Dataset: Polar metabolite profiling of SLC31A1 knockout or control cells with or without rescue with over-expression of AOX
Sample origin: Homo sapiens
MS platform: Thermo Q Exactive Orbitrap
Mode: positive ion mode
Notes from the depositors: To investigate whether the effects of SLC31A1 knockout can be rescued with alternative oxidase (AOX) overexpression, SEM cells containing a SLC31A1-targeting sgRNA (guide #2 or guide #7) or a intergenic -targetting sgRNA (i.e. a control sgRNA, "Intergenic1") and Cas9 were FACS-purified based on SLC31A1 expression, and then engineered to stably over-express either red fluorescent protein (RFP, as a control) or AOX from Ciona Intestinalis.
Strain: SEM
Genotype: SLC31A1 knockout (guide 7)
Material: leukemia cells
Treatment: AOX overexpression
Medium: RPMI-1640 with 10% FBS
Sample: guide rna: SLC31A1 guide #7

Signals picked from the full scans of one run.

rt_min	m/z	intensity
17.48	144.928	3.7e5
17.48	186.944	1.8e5
17.48	164.930	9.0e4
17.48	202.934	5.8e4
17.48	184.920	5.1e4
17.48	266.915	4.4e4
17.48	400.855	3.6e4
17.48	160.965	2.7e4
17.51	226.937	1.4e5
17.51	218.949	7.1e4
17.51	362.897	6.4e4
17.51	300.897	3.7e4
17.51	322.879	3.3e4
17.51	462.819	3.3e4
17.51	204.922	2.8e4
17.53	464.843	8.1e4
17.53	398.871	7.5e4
17.53	396.847	4.2e4
17.53	676.766	3.4e4
17.53	137.050	3.3e4
17.53	240.931	2.9e4
17.58	147.169	6.2e4
17.61	158.165	1.5e5
17.61	130.142	3.0e4
17.63	418.871	4.9e4
17.66	128.991	8.0e4
17.71	292.908	1.4e5
17.71	115.123	1.3e5
17.71	206.943	6.4e4
17.76	111.092	3.7e5
17.76	815.743	1.0e5
17.76	75.055	8.6e4
17.76	75.200	8.2e4
17.78	84.963	3.9e5
17.78	762.758	2.3e5
17.78	332.868	2.2e5
17.78	484.894	1.7e5
17.78	70.753	1.1e5
17.78	77.642	9.7e4
17.78	464.842	9.2e4
17.81	128.942	3.5e5
17.81	865.278	2.5e5
17.81	740.812	2.2e5
17.81	235.014	2.2e5
17.81	718.827	2.1e5
17.81	960.251	1.6e5
17.81	170.096	1.4e5
17.81	163.133	1.3e5
17.81	378.878	1.3e5
17.81	79.646	1.3e5
17.81	290.884	9.6e4
17.81	73.195	8.3e4
17.83	106.972	3.7e5
17.83	404.885	3.4e5
17.83	711.751	2.9e5
17.83	302.904	2.6e5
17.83	991.755	2.2e5
17.83	594.832	2.2e5
17.83	938.274	1.9e5
17.83	104.992	1.7e5
17.83	761.787	1.6e5
17.83	226.905	1.6e5
17.83	408.868	1.5e5
17.83	317.915	1.4e5
17.83	209.942	1.2e5
17.83	70.314	1.1e5
17.86	123.055	3.4e5
17.86	550.839	3.2e5
17.86	292.876	3.2e5
17.86	102.055	2.9e5
17.86	994.697	2.0e5
17.86	298.921	2.0e5
17.86	75.200	1.5e5
17.86	82.089	1.4e5
17.86	116.071	8.0e4
17.88	398.883	4.2e5
17.88	813.770	4.0e5
17.88	113.107	3.8e5
17.88	946.785	3.5e5
17.88	855.757	3.3e5
17.88	462.877	3.1e5
17.88	72.081	2.7e5
17.88	488.868	2.6e5
17.88	949.259	2.5e5
17.88	700.762	1.8e5
17.88	781.297	1.8e5
17.88	644.336	1.8e5
17.88	77.642	1.7e5
17.88	708.307	1.5e5
17.88	803.281	1.3e5
17.88	79.646	1.3e5
17.88	88.978	1.2e5
17.88	355.928	1.2e5
17.88	484.843	1.2e5
17.88	91.420	1.1e5
17.88	107.641	1.1e5
17.88	142.967	1.1e5
17.88	86.974	1.1e5
17.90	422.884	4.2e5
17.90	656.798	3.9e5
17.90	499.828	3.9e5
17.90	848.711	3.7e5
17.90	594.802	3.6e5
17.90	897.751	3.6e5
17.90	862.803	3.3e5
17.90	770.306	3.2e5
17.90	572.804	3.0e5
17.90	168.953	2.9e5
17.90	709.778	2.8e5
17.90	824.761	2.8e5
17.90	908.741	2.6e5
17.90	972.715	2.6e5
17.90	72.758	2.3e5
17.90	398.839	2.0e5
17.90	421.900	1.9e5
17.90	73.196	1.7e5
17.90	899.725	1.5e5
17.90	72.757	1.4e5
17.90	722.775	1.2e5
17.90	168.888	1.2e5
17.90	169.004	1.1e5
17.90	294.872	1.1e5
17.90	85.219	1.0e5
17.93	356.912	4.2e5
17.93	926.781	4.0e5
17.93	667.791	3.8e5
17.93	601.846	3.6e5
17.93	740.780	3.5e5
17.93	539.848	3.4e5
17.93	793.759	3.3e5
17.93	792.288	2.6e5
17.93	834.282	2.5e5
17.93	519.837	2.4e5
17.93	739.309	2.4e5
17.93	728.317	2.3e5
17.93	896.280	2.2e5
17.93	532.833	1.9e5
17.93	100.752	1.2e5
17.93	438.831	8.6e4
17.93	80.085	7.8e4
17.95	678.764	3.6e5
17.95	888.734	2.7e5
17.95	572.849	2.6e5
17.95	686.324	2.4e5
17.95	274.787	1.9e5
17.95	70.754	1.9e5
17.95	611.864	1.7e5
17.95	70.315	1.5e5
17.95	98.309	1.1e5
17.98	466.840	4.1e5
17.98	687.795	4.0e5
17.98	729.788	3.3e5
17.98	128.969	3.3e5
17.98	340.902	3.2e5
17.98	554.812	3.1e5
17.98	320.903	2.9e5
17.98	315.936	2.7e5
17.98	812.299	2.6e5
17.98	877.742	2.5e5
17.98	89.107	2.4e5
17.98	234.820	2.3e5
17.98	721.773	2.3e5
17.98	854.287	2.3e5
17.98	835.752	1.9e5
17.98	689.767	1.6e5
17.98	340.713	1.1e5
18.00	583.809	3.5e5
18.00	939.746	3.3e5
18.00	531.832	3.2e5
18.00	561.826	2.9e5
18.00	234.933	2.8e5
18.00	976.660	2.5e5
18.00	823.290	2.3e5
18.00	981.733	2.2e5
18.00	413.265	2.1e5
18.00	528.851	2.0e5
18.00	929.757	1.9e5
18.00	805.755	1.8e5
18.00	75.200	1.8e5
18.00	234.899	1.6e5
18.00	697.316	1.5e5
18.00	172.152	1.5e5
18.00	209.942	1.3e5
18.00	663.845	1.0e5
18.03	751.766	2.0e5
18.03	234.823	1.8e5
18.03	248.931	1.7e5
18.03	750.795	1.5e5
18.03	274.791	1.5e5
18.03	604.320	1.4e5
18.03	171.099	1.2e5
18.03	312.907	1.1e5
18.03	261.130	1.0e5
18.05	132.066	3.5e5
18.05	466.885	2.4e5
18.05	249.965	1.9e5
18.07	128.938	3.4e5
18.07	128.968	3.1e5
18.07	876.269	1.9e5
18.07	189.196	1.1e5
